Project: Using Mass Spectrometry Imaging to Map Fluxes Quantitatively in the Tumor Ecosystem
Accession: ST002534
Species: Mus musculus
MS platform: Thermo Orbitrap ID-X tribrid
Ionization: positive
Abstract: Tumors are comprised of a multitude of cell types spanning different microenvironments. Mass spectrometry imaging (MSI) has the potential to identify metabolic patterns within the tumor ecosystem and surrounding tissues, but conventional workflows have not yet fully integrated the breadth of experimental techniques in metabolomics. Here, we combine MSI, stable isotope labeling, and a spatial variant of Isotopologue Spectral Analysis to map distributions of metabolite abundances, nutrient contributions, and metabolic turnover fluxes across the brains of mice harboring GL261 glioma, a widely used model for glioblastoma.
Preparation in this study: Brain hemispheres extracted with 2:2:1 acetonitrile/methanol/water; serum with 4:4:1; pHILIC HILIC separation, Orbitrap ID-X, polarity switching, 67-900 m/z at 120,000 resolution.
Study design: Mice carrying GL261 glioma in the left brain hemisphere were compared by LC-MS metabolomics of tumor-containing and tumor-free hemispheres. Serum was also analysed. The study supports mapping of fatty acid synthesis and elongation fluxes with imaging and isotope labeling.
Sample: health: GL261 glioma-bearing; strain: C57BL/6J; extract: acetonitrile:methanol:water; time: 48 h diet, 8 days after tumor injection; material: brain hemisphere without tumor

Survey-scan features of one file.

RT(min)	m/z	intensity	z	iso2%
14.48	80.049	5.5e3	-	-
14.48	195.123	4.7e3	-	-
14.48	173.081	4.2e3	-	-
14.48	95.060	3.4e3	-	-
14.48	130.967	3.3e3	-	-
14.48	109.076	2.8e3	-	-
14.48	794.753	2.3e3	-	-
14.52	572.863	1.7e4	-	-
14.52	179.061	1.6e4	-	-
14.52	96.044	4.8e3	-	-
14.52	220.932	4.2e3	-	-
14.52	110.060	3.4e3	-	-
14.52	74.060	3.4e3	-	-
14.52	199.987	2.8e3	-	-
14.55	116.002	5.5e3	-	-
14.55	358.891	2.4e3	-	-
14.58	126.055	4.2e3	-	-
14.58	99.055	3.1e3	-	-
14.58	335.925	2.3e3	-	-
14.62	161.050	8.1e3	-	-
14.62	131.118	6.2e3	-	-
14.62	143.040	4.8e3	-	-
14.62	144.066	4.4e3	-	-
14.62	792.790	3.3e3	-	-
14.62	95.060	3.0e3	-	-
14.62	331.954	2.2e3	-	-
14.65	178.975	1.5e4	-	-
14.65	130.159	1.1e4	-	-
14.65	202.925	5.6e3	-	-
14.65	83.060	5.5e3	-	-
14.65	111.055	4.0e3	-	-
14.68	574.839	1.1e4	-	-
14.68	141.051	5.5e3	-	-
14.68	132.102	5.1e3	-	-
14.68	163.133	4.5e3	-	-
14.68	152.071	4.0e3	-	-
14.68	173.081	3.7e3	-	-
14.68	111.092	2.4e3	-	-
14.68	112.076	2.3e3	-	-
14.68	195.088	2.2e3	-	-
14.71	352.928	1.5e4	-	-
14.71	190.107	6.8e3	-	-
14.71	257.948	5.2e3	-	-
14.71	220.932	5.1e3	-	-
14.71	99.055	4.5e3	-	-
14.71	128.071	4.4e3	-	-
14.71	130.050	4.3e3	-	-
14.71	86.096	3.1e3	-	-
14.71	317.015	2.6e3	-	-
14.71	638.777	2.5e3	-	-
14.71	75.100	2.4e3	-	-
14.75	193.998	4.7e4	-	-
14.75	376.893	1.9e4	-	-
14.75	131.118	7.7e3	-	-
14.75	88.076	5.3e3	-	-
14.75	113.071	4.4e3	-	-
14.75	95.060	3.7e3	-	-
14.75	74.060	3.5e3	-	-
14.75	105.055	3.4e3	-	-
14.75	114.055	2.9e3	-	-
14.75	216.011	2.8e3	-	-
14.78	81.045	1.0e4	-	-
14.78	121.086	9.5e3	-	-
14.78	130.966	4.8e3	-	-
14.78	111.080	2.9e3	-	-
14.81	86.060	8.4e3	-	-
14.81	158.154	5.8e3	-	-
14.85	120.024	7.3e3	-	-
14.85	103.956	6.3e3	-	-
14.85	116.002	5.3e3	-	-
14.85	139.018	5.0e3	-	-
14.85	102.055	5.0e3	-	-
14.85	96.044	4.0e3	-	-
14.88	114.091	7.1e3	-	-
14.88	72.081	4.8e3	-	-
14.88	111.092	3.3e3	-	-
14.88	138.034	3.1e3	-	-
14.91	195.123	4.9e3	-	-
14.91	103.075	4.8e3	-	-
14.91	147.113	4.0e3	-	-
14.91	151.096	3.3e3	-	-
14.91	159.113	3.3e3	-	-
14.91	572.849	2.7e3	-	-
14.95	132.102	5.2e3	-	-
14.95	396.891	2.3e3	-	-
14.98	123.100	3.1e3	-	-
15.01	158.154	7.4e3	-	-
15.01	772.772	4.7e3	-	-
15.01	111.055	3.9e3	-	-
15.04	146.980	5.0e4	-	-
15.04	194.085	2.6e4	-	-
15.04	81.045	1.0e4	-	-
15.04	131.118	8.6e3	-	-
15.04	161.050	8.1e3	-	-
15.04	103.956	7.4e3	-	-
15.04	120.024	6.9e3	-	-
15.04	191.091	6.4e3	-	-
15.04	84.044	6.1e3	-	-
15.04	89.060	5.5e3	-	-
15.04	125.071	4.9e3	-	-
15.04	130.050	3.7e3	-	-
15.04	74.060	3.2e3	-	-
15.04	159.061	2.9e3	-	-
15.04	414.862	2.7e3	-	-
15.04	91.054	2.7e3	-	-
15.04	127.087	2.6e3	-	-
15.04	84.081	2.4e3	-	-
15.08	86.060	8.0e3	-	-
15.08	750.790	5.4e3	-	-
15.08	123.080	5.2e3	-	-
15.08	126.055	4.3e3	-	-
15.08	124.059	2.7e3	-	-
15.08	97.076	2.6e3	-	-
15.08	175.119	2.2e3	-	-
15.11	74.096	2.4e4	1	-
15.11	134.012	4.0e3	-	-
15.11	86.096	3.3e3	-	-
15.11	125.107	2.8e3	-	-
15.14	99.055	5.7e3	-	-
15.14	154.123	4.3e3	-	-
15.18	123.055	4.0e4	-	-
15.18	136.062	2.2e4	-	-
15.18	112.051	1.0e4	-	-
15.18	100.076	9.6e3	-	-
15.18	190.107	8.1e3	-	-
15.18	114.091	8.0e3	-	-
15.18	157.028	7.5e3	-	-
15.18	72.081	6.2e3	-	-
15.18	128.953	6.1e3	-	-
15.18	95.060	5.2e3	-	-
15.18	132.102	5.0e3	-	-
15.18	145.986	4.5e3	-	-
15.18	111.055	4.4e3	-	-
15.18	132.066	3.2e3	-	-
15.18	143.039	3.1e3	-	-
15.18	112.076	2.9e3	-	-
15.18	164.067	2.8e3	-	-
15.18	132.965	2.8e3	-	-
15.18	100.112	2.5e3	-	-
15.21	103.956	9.4e3	-	-
15.21	177.974	8.6e3	-	-
15.21	130.966	6.0e3	-	-
15.21	116.071	5.3e3	-	-
15.21	123.100	4.6e3	-	-
15.21	97.991	4.4e3	-	-
15.21	152.070	3.3e3	-	-
15.21	151.061	3.2e3	-	-
15.21	74.060	3.0e3	-	-
15.21	123.040	2.8e3	-	-
15.21	198.124	2.4e3	-	-
15.21	232.929	2.4e3	-	-
15.24	146.978	8.4e3	-	-
15.24	80.049	5.8e3	-	-
15.24	141.051	5.0e3	-	-
15.24	113.107	4.4e3	-	-
15.24	206.154	4.3e3	-	-
15.24	75.100	3.9e3	-	-
15.24	144.979	3.8e3	-	-
15.24	139.050	3.3e3	-	-
15.24	91.054	3.1e3	-	-
15.24	115.123	2.4e3	-	-
15.28	144.980	2.4e4	-	-
15.28	277.972	5.3e3	-	-
15.28	143.040	4.0e3	-	-
15.31	103.956	8.2e3	-	-
15.31	123.100	6.8e3	-	-
15.31	139.123	6.8e3	-	-
15.31	128.071	5.2e3	-	-
15.31	130.050	4.3e3	-	-
15.31	111.092	3.6e3	-	-
15.31	110.060	3.1e3	-	-
15.31	115.086	2.4e3	-	-
15.31	149.023	2.3e3	-	-
15.31	792.791	2.3e3	-	-
15.34	121.966	5.2e4	-	-
15.34	92.037	3.1e4	-	-
15.34	81.045	1.1e4	-	-
15.34	87.044	1.1e4	-	-
15.34	131.118	9.1e3	-	-
15.34	190.107	8.9e3	-	-
15.34	83.060	6.4e3	-	-
15.34	88.076	6.3e3	-	-
15.34	95.060	5.2e3	-	-
15.34	113.071	4.4e3	-	-
15.34	105.954	4.1e3	-	-
15.34	86.096	3.9e3	-	-
15.34	152.071	3.9e3	-	-
15.34	100.024	2.7e3	-	-
15.37	91.029	8.6e3	-	-
15.37	89.060	5.8e3	-	-
15.37	113.107	5.4e3	-	-
15.37	102.055	4.5e3	-	-
15.37	125.071	4.0e3	-	-
15.37	74.060	2.7e3	-	-
15.37	147.984	2.5e3	-	-
15.37	124.087	2.4e3	-	-
15.41	122.095	1.6e4	-	-
15.41	195.122	4.1e3	-	-
15.44	177.975	1.1e4	-	-
15.44	130.966	7.6e3	-	-
15.44	704.863	7.0e3	-	-
15.44	139.123	6.0e3	-	-
15.44	202.924	5.8e3	-	-
15.44	95.060	5.3e3	-	-
15.44	173.081	5.1e3	-	-
15.44	116.143	3.3e3	-	-
15.44	100.039	2.7e3	-	-
15.44	612.824	2.5e3	-	-
15.51	171.149	4.0e3	-	-
15.51	111.092	3.9e3	-	-
15.51	97.991	3.7e3	-	-
15.51	156.102	2.2e3	-	-
15.54	352.928	1.5e4	-	-
15.54	726.845	8.4e3	-	-
15.54	123.100	7.8e3	-	-
15.54	114.091	7.2e3	-	-
15.54	170.118	5.5e3	-	-
15.54	191.091	5.5e3	-	-
15.54	277.972	4.4e3	-	-
15.54	91.054	3.5e3	-	-
15.54	392.915	2.8e3	-	-
15.54	90.055	2.6e3	-	-
15.54	352.922	2.4e3	-	-
15.57	98.984	2.7e4	-	-
15.57	131.118	8.8e3	-	-
15.57	84.044	6.0e3	-	-
15.57	102.055	4.5e3	-	-
15.57	97.076	3.6e3	-	-
15.57	566.846	2.9e3	-	-
15.57	500.829	2.2e3	-	-
15.60	161.050	6.9e3	-	-
15.60	145.985	6.0e3	-	-
15.60	132.102	5.1e3	-	-
15.60	125.071	4.7e3	-	-
15.60	161.096	2.2e3	-	-
15.64	74.096	2.3e4	-	-
15.64	214.927	4.8e3	-	-
15.64	277.972	4.3e3	-	-
15.67	179.061	1.2e4	-	-
15.67	121.965	1.0e4	-	-
15.67	139.123	7.6e3	-	-
15.67	202.924	5.5e3	-	-
15.67	86.096	4.8e3	-	-
15.67	393.907	3.9e3	-	-
15.70	123.055	4.0e4	-	-
15.70	550.881	3.2e4	-	-
15.70	552.845	1.6e4	-	-
15.70	214.091	1.5e4	-	-
15.70	103.956	1.1e4	-	-
15.70	130.966	1.0e4	-	-
15.70	131.118	9.7e3	-	-
15.70	91.029	9.0e3	-	-
15.70	188.070	8.0e3	-	-
15.70	88.076	7.9e3	-	-
15.70	157.028	6.8e3	-	-
15.70	113.107	6.4e3	-	-
15.70	72.081	6.1e3	-	-
15.70	99.055	6.1e3	-	-
15.70	126.055	5.2e3	-	-
15.70	111.092	4.5e3	-	-
15.70	130.050	4.3e3	-	-
15.70	728.822	3.8e3	-	-
15.70	222.029	2.4e3	-	-
15.74	528.899	2.2e4	-	-
15.74	114.091	9.6e3	-	-
15.74	83.060	7.8e3	-	-
15.74	120.024	7.2e3	-	-
15.74	191.091	7.1e3	-	-
15.74	95.060	6.9e3	-	-
15.74	84.044	6.6e3	-	-
15.74	116.071	4.9e3	-	-
15.74	550.868	4.0e3	-	-
15.74	75.100	4.0e3	-	-
15.74	159.113	3.7e3	-	-
15.74	299.004	2.7e3	-	-
15.77	132.102	5.4e3	-	-
15.77	125.107	4.0e3	-	-
15.80	130.966	7.6e3	-	-
15.80	123.080	5.7e3	-	-
15.80	125.071	4.4e3	-	-
15.87	168.069	2.5e3	-	-
15.87	428.275	2.4e3	-	-
